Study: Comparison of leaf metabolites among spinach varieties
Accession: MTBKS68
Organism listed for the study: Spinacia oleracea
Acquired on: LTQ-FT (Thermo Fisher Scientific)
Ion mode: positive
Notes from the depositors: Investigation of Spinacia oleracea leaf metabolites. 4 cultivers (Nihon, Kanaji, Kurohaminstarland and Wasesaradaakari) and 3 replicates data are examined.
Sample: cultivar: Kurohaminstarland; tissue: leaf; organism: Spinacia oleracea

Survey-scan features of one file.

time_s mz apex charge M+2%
2449 810.433 1.2e4 - -
2449 394.327 8.6e3 - -
2451 142.097 1.8e4 - -
2451 1073.839 1.2e4 - -
2451 551.351 9.6e3 - -
2451 280.248 8.7e3 - -
2453 1074.088 1.3e4 - -
2454 266.232 2.9e4 - -
2454 376.042 2.1e4 - -
2454 249.206 1.3e4 - -
2454 609.299 1.1e4 - -
2454 856.524 7.2e3 - -
2456 380.023 7.5e3 - -
2457 843.454 1.0e4 - -
2457 1073.587 9.5e3 - -
2457 1118.657 4.7e3 - -
2459 756.554 1.6e4 - -
2459 520.353 8.1e3 - -
2459 394.317 7.6e3 - -
2460 377.041 4.6e4 - -
2460 379.286 2.4e4 - -
2462 768.555 8.2e3 - -
2464 142.097 1.6e4 - -
2464 532.334 1.0e4 - -
2464 188.019 8.4e3 - -
2464 304.641 7.0e3 - -
2465 1123.592 1.7e4 1 -
2465 610.211 7.4e3 - -
2467 266.233 1.8e4 - -
2467 353.268 1.8e4 - -
2467 379.293 6.8e3 - -
2469 726.359 1.4e4 - -
2469 1133.740 9.7e3 - -
2471 1139.651 2.1e4 - -
2471 610.267 7.1e3 - -
2471 780.491 5.8e3 - -
2472 755.541 2.1e4 - -
2474 339.345 4.0e4 - -
2474 1160.327 2.7e4 - -
2474 837.549 1.6e4 - -
2474 394.334 1.0e4 - -
2474 380.036 7.5e3 - -
2474 818.410 6.5e3 - -
2475 1159.658 1.4e4 - -
2479 376.032 3.4e4 - -
2479 266.232 3.0e4 - -
2479 759.556 1.8e4 - -
2479 784.546 5.0e3 - -
2480 754.538 4.3e4 - -
2480 1160.995 1.8e4 - -
2480 711.495 1.6e4 - -
2480 379.788 1.2e4 - -
2480 1366.839 8.8e3 - -
2480 379.778 7.9e3 - -
2480 391.284 5.9e3 - -
2482 810.934 1.1e4 - -
2482 460.414 4.9e3 - -
2485 1159.993 3.4e4 - -
2485 1160.661 1.7e4 - -
2485 540.934 7.2e3 - -
2486 781.542 3.4e4 - -
2486 142.097 1.9e4 - -
2487 291.702 2.3e4 2 -
2487 390.780 1.1e4 - -
2487 338.346 9.9e3 - -
2487 583.374 8.7e3 - -
2487 194.472 8.0e3 - -
2487 379.781 6.9e3 - -
2487 379.793 6.3e3 - -
2489 599.409 4.0e4 1 -
2489 339.345 3.9e4 - -
2489 291.712 2.4e4 2 -
2489 194.473 1.3e4 - -
2489 292.204 8.1e3 - -
2489 838.553 7.6e3 - -
2490 758.585 5.3e4 - -
2490 291.710 2.7e4 2 -
2490 760.544 8.1e3 - -
2490 582.848 5.4e3 - -
2492 266.232 1.9e4 - -
2493 583.380 2.0e4 1 -
2493 758.512 1.1e4 - -
2493 188.019 8.6e3 - -
2495 394.329 1.2e4 - -
2495 194.469 4.6e3 - -
2496 292.211 1.9e4 - -
2496 780.492 1.8e4 - -
2498 266.232 2.9e4 - -
2499 610.267 4.6e3 - -
2501 756.555 1.5e4 - -
2501 361.091 7.9e3 - -
2501 379.781 5.5e3 - -
2502 390.277 3.2e4 2 -
2502 768.554 1.1e4 - -
2502 540.935 9.3e3 - -
2502 541.615 9.0e3 - -
2504 142.097 1.3e4 - -
2504 843.453 1.0e4 - -
2504 143.118 6.7e3 - -
2505 379.286 2.7e4 2 -
2505 376.042 2.2e4 - -
2505 304.641 1.1e4 - -
2505 714.522 8.6e3 - -
2507 253.086 1.3e4 - -
2508 377.041 5.6e4 - -
2508 607.265 1.6e4 - -
2510 932.631 9.8e3 - -
2511 729.525 7.9e3 - -
2513 338.346 1.0e4 - -
2514 254.175 1.9e4 - -
2514 752.521 8.9e3 - -
2514 390.787 7.3e3 - -
2514 760.591 7.2e3 - -
2516 266.232 2.8e4 - -
2516 376.042 1.7e4 - -
2516 389.270 1.1e4 2 -
2518 610.294 7.1e3 - -
2519 1367.846 1.1e4 - -
2519 1103.702 1.0e4 - -
2522 379.286 1.7e4 - -
2522 389.270 1.6e4 - -
2522 379.279 9.3e3 - -
2522 759.601 8.6e3 - -
2522 260.187 6.7e3 - -
2522 760.546 6.6e3 - -
2522 380.023 4.5e3 - -
2524 541.281 2.8e4 - -
2524 390.780 2.1e4 - -
2524 643.586 7.0e3 - -
2527 1133.742 1.0e4 - -
2528 339.345 4.1e4 - -
2528 142.097 1.3e4 - -
2528 347.076 7.6e3 - -
2528 304.641 7.4e3 - -
2530 741.527 6.8e3 - -
2531 1140.655 1.9e4 - -
2531 780.481 8.8e3 - -
2533 390.278 4.1e4 - -
2533 376.031 1.6e4 - -
2533 260.179 5.2e3 - -
2533 1118.654 4.8e3 - -
2533 610.303 4.4e3 - -
2534 390.261 6.6e3 - -
2534 551.350 5.9e3 - -
2536 714.481 1.0e4 - -
2537 1387.811 7.5e3 - -
2539 389.270 1.8e4 - -
2539 394.322 8.7e3 - -
2540 376.042 3.0e4 - -
2540 376.030 1.8e4 - -
2540 224.186 7.8e3 - -
2540 188.020 5.5e3 - -
2542 142.097 2.1e4 - -
2542 188.019 9.9e3 - -
2543 780.465 8.4e3 - -
2543 768.553 6.6e3 - -
2545 811.382 8.0e3 - -
2545 143.117 7.9e3 - -
2548 266.232 3.2e4 - -
2548 716.513 1.7e4 - -
2549 390.780 2.6e4 - -
2551 779.527 5.2e4 - -
2551 379.286 2.4e4 2 -
2551 1495.718 1.5e4 - -
2551 409.754 1.4e4 - -
2551 379.279 1.3e4 - -
2551 338.346 1.1e4 - -
2552 610.210 6.0e3 - -
2554 810.902 1.5e4 - -
2555 954.641 1.3e4 - -
2558 782.577 1.7e4 - -
2558 389.772 1.3e4 - -
2558 260.186 1.0e4 - -
2558 260.182 9.8e3 - -
2560 730.538 2.9e4 - -
2560 235.179 2.2e4 - -
2560 878.045 2.1e4 - -
2560 1124.682 1.7e4 - -
2560 752.523 1.3e4 - -
2561 142.097 1.6e4 - -
2561 1390.836 8.6e3 - -
2564 376.031 1.7e4 - -
2564 1103.705 1.1e4 - -
2564 610.212 5.2e3 - -
2566 878.549 1.7e4 - -
2566 283.060 1.3e4 - -
2566 783.526 8.3e3 - -
2569 378.029 1.5e4 - -
2569 940.600 9.8e3 - -
2569 253.086 7.7e3 - -
2569 759.517 7.0e3 - -
2569 758.615 5.5e3 - -
2570 954.593 2.6e4 - -
2570 480.309 2.2e4 - -
2570 142.097 1.6e4 - -
2570 775.553 1.3e4 - -
2570 389.773 1.2e4 - -
2570 477.310 1.0e4 - -
2572 1366.842 1.3e4 1 -
2572 1118.654 6.2e3 - -
2572 778.624 5.6e3 - -
2572 938.640 4.9e3 - -
2573 188.019 1.2e4 - -
2575 376.042 2.8e4 - -
2575 379.286 1.5e4 - -
2575 937.539 1.5e4 - -
2575 776.558 7.1e3 - -
2576 954.640 2.8e4 - -
2579 389.772 1.9e4 - -
2579 480.283 1.1e4 - -
2579 379.276 1.1e4 - -
2579 714.521 1.0e4 - -
2579 782.592 9.0e3 - -
2581 757.526 1.8e4 - -
2581 539.619 1.7e4 - -
2581 389.765 1.2e4 - -
2581 976.549 1.1e4 - -
2582 1133.745 1.4e4 - -
2582 389.247 6.4e3 - -
2583 778.476 3.9e4 - -
2583 1388.830 2.7e4 - -
2583 376.031 2.5e4 - -
2583 957.568 2.0e4 - -
2583 1386.816 1.5e4 1 -
2583 249.206 1.4e4 - -
2583 260.177 7.8e3 - -
2585 488.271 4.7e4 2 -
2585 609.265 2.0e4 - -
2585 477.311 1.4e4 - -
2585 379.289 1.4e4 - -
2585 188.019 1.2e4 - -
2585 1366.851 1.1e4 - -
2586 382.029 1.3e4 - -
2588 390.272 4.9e4 2 -
2588 379.279 1.5e4 - -
2588 390.788 1.4e4 - -
2588 260.186 1.2e4 - -
2589 957.066 3.3e4 - -
2589 613.503 2.0e4 - -
2589 949.080 1.3e4 - -
2589 760.546 1.1e4 - -
2589 378.046 6.6e3 - -
2591 778.570 4.0e4 - -
2591 389.260 2.9e4 1 -
2591 379.286 2.1e4 - -
2591 776.526 2.0e4 - -
2591 306.742 1.7e4 - -
2591 260.179 1.0e4 - -
2591 389.252 9.0e3 - -
2592 389.264 1.8e4 - -
2592 335.258 1.2e4 - -
2592 380.026 8.8e3 - -
2594 389.271 5.0e4 - -
2594 376.044 3.9e4 - -
2594 260.188 1.7e4 - -
2594 731.542 1.5e4 - -
2595 956.564 3.3e4 - -
2595 655.513 1.8e4 - -
2597 390.773 2.2e4 - -
2597 755.543 1.5e4 - -
2597 379.788 1.0e4 - -
2597 780.391 6.2e3 - -
2598 780.480 2.8e4 - -
2598 779.574 2.0e4 - -
2598 389.773 1.7e4 - -
2598 619.437 1.5e4 - -
2598 938.548 1.2e4 - -
2598 394.321 1.2e4 - -
2598 1279.209 1.0e4 - -
2598 379.778 7.1e3 - -
2600 654.510 3.9e4 - -
2600 488.773 2.9e4 - -
2600 1387.822 1.4e4 - -
2600 775.568 6.8e3 - -
2601 781.495 4.2e4 - -
2601 779.480 1.9e4 - -
2601 957.627 1.7e4 - -
2601 378.029 1.7e4 - -
2601 780.422 1.1e4 - -
2601 390.758 7.9e3 - -
2601 937.497 6.1e3 - -
2603 781.589 3.6e4 - -
2603 782.527 3.0e4 - -
2603 780.603 3.0e4 - -
2603 376.031 2.4e4 - -
2603 975.547 2.3e4 - -
2603 379.286 1.9e4 - -
2603 775.503 1.9e4 1 -
2603 778.458 1.2e4 - -
2603 781.478 1.1e4 - -
2603 1103.703 1.0e4 - -
2603 780.432 9.3e3 - -
2604 379.278 1.6e4 - -
2605 954.522 1.4e4 - -
2605 955.668 1.1e4 - -
2605 782.497 1.0e4 - -
2605 778.423 9.4e3 - -
2605 477.299 6.8e3 - -
2607 390.268 5.6e4 - -
2607 615.490 4.4e4 - -
2607 389.273 3.1e4 - -
2607 1124.684 1.7e4 - -
2607 613.513 1.0e4 - -
2607 781.024 7.7e3 - -
2608 1120.732 1.9e4 - -
2610 780.440 1.1e4 - -
2611 954.567 4.1e4 1 -
2611 266.232 2.5e4 - -
2611 775.501 2.2e4 - -
2611 954.663 1.6e4 - -
2611 743.542 1.5e4 - -
2611 853.476 1.4e4 - -
2611 939.546 7.5e3 - -
2613 779.559 4.1e4 - -
2613 781.607 1.7e4 - -
2613 759.512 1.4e4 - -
2613 778.443 1.1e4 - -
2613 780.275 7.4e3 - -
2614 378.028 1.5e4 - -
2614 759.602 1.2e4 - -
2614 956.650 8.9e3 - -
2614 613.444 7.7e3 - -
2614 376.023 6.8e3 - -
2616 778.601 7.4e3 - -
2617 376.031 2.2e4 - -
2617 782.579 2.1e4 - -
2617 968.632 1.9e4 - -
2617 775.553 1.7e4 - -
2617 496.329 1.5e4 - -
2617 1386.814 1.5e4 - -
2617 714.481 1.2e4 - -
2617 878.045 1.2e4 - -
2617 595.473 1.1e4 - -
2617 1007.643 1.0e4 - -
2617 786.594 9.8e3 - -
2619 390.781 3.6e4 2 -
2619 379.287 2.5e4 - -
2619 266.233 2.4e4 - -
2619 619.436 1.6e4 - -
2619 731.542 1.5e4 - -
2619 382.029 1.4e4 - -
2619 852.807 1.0e4 - -
2619 1278.708 9.1e3 - -
2619 760.546 8.4e3 - -
2619 781.617 4.4e3 - -
2620 976.551 1.5e4 - -
2622 142.097 2.0e4 - -
2622 614.470 1.4e4 - -
2622 379.292 1.1e4 - -
2622 938.545 1.1e4 - -
2622 489.275 7.1e3 - -
2623 759.542 3.6e4 - -
2623 853.142 1.9e4 - -
2623 389.761 1.6e4 - -
2623 843.456 1.6e4 - -
2624 540.947 3.4e4 - -
2624 1389.835 2.4e4 - -
2624 389.773 1.4e4 - -
2624 306.738 1.0e4 - -
2624 380.042 5.9e3 - -
2626 249.206 1.4e4 - -
2627 781.481 9.0e3 - -
2629 376.043 4.0e4 - -
2629 954.642 3.8e4 - -
2629 389.271 3.3e4 - -
2629 758.511 1.7e4 - -
2629 390.785 1.2e4 - -
2629 260.186 1.2e4 - -
2629 780.622 1.1e4 - -
2629 188.019 1.1e4 - -
2629 775.567 9.9e3 - -
2629 389.252 6.3e3 - -
2630 390.260 1.2e4 - -
2630 389.279 1.2e4 - -
2633 142.097 2.2e4 - -
2633 394.322 1.4e4 - -
2633 955.668 9.9e3 - -
2635 780.480 2.2e4 - -
2635 761.580 1.7e4 - -
2635 755.543 1.6e4 - -
2635 306.743 1.1e4 - -
2635 781.464 7.5e3 - -
2636 522.356 4.7e4 - -
2636 376.031 2.4e4 - -
2636 1132.740 2.0e4 1 -
2636 853.141 1.3e4 - -
2636 756.557 1.2e4 - -
2636 1279.210 1.1e4 - -
2636 759.514 8.6e3 - -
2636 776.557 6.1e3 - -
2638 784.569 1.1e4 - -
2638 477.295 8.2e3 - -
2639 378.029 2.1e4 - -
2639 779.593 7.2e3 - -
2641 1495.720 1.5e4 - -
2642 1119.727 4.4e4 - -
2642 959.573 1.5e4 - -
2642 784.549 6.1e3 - -
2642 776.572 5.4e3 - -
2642 389.764 4.8e3 - -
